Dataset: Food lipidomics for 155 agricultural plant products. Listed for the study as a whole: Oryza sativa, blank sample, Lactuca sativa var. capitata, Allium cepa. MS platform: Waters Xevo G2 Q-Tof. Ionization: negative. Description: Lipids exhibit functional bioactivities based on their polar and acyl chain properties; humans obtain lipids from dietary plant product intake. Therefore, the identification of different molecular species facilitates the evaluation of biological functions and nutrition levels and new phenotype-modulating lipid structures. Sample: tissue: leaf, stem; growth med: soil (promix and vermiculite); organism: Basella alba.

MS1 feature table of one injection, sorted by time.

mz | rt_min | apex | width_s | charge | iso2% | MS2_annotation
813.482 | 3.46 | 2.8e3 | 2 | 1 | - |
955.556 | 3.47 | 1.9e3 | 4 | 1 | 21 |
178.843 | 3.47 | 1.5e3 | 35 | - | - |
648.456 | 3.47 | 9.2e2 | 3 | - | - |
669.450 | 3.47 | 8.7e2 | 3 | - | - |
637.426 | 3.47 | 8.5e2 | 3 | - | - |
997.554 | 3.47 | 8.0e2 | 2 | - | - |
865.513 | 3.48 | 2.4e3 | 2 | 1 | - |
738.508 | 3.48 | 6.5e3 | 4 | 1 | 11 | C41H74NO8P [M-H]-
800.539 | 3.48 | 1.6e3 | 4 | - | - |
767.487 | 3.51 | 1.1e3 | 5 | 1 | - |
705.448 | 3.51 | 9.6e2 | 5 | - | - |
981.580 | 3.53 | 2.3e5 | 6 | 1 | 21 |
815.498 | 3.53 | 1.4e5 | 6 | 1 | 21 |
935.575 | 3.53 | 1.5e4 | 6 | 1 | 16 |
998.569 | 3.53 | 8.7e3 | 6 | 1 | 22 |
995.592 | 3.53 | 6.8e3 | 6 | - | - |
1095.555 | 3.53 | 3.1e3 | 5 | - | - |
971.554 | 3.53 | 2.3e3 | 8 | 1 | - |
1020.592 | 3.53 | 1.7e3 | 6 | - | - |
997.594 | 3.53 | 1.4e3 | 6 | - | - |
1019.608 | 3.53 | 8.6e2 | 5 | - | - |
741.472 | 3.57 | 4.6e4 | 6 | 1 | - |
841.514 | 3.57 | 2.0e4 | 6 | - | - |
831.504 | 3.57 | 9.8e3 | 7 | 1 | - |
843.517 | 3.57 | 4.2e3 | 6 | 1 | - |
842.399 | 3.57 | 1.6e3 | 6 | - | - |
461.434 | 3.57 | 1.6e3 | 7 | - | - |
857.520 | 3.62 | 6.8e3 | 5 | 1 | - |
791.497 | 3.62 | 4.7e3 | 8 | 1 | - |
957.578 | 3.64 | 1.1e4 | 4 | 1 | 21 |
822.529 | 3.64 | 5.6e3 | 5 | - | - |
734.478 | 3.64 | 3.7e3 | 5 | 1 | 15 |
737.499 | 3.64 | 2.2e3 | 4 | - | - |
947.555 | 3.64 | 8.6e2 | 4 | - | - |
805.512 | 3.65 | 3.5e3 | 3 | - | - |
717.473 | 3.65 | 1.9e3 | 3 | - | - |
1488.977 | 3.65 | 1.7e3 | 3 | - | - |
817.514 | 3.68 | 7.3e4 | 6 | 1 | 21 |
707.467 | 3.68 | 5.2e3 | 6 | 1 | - |
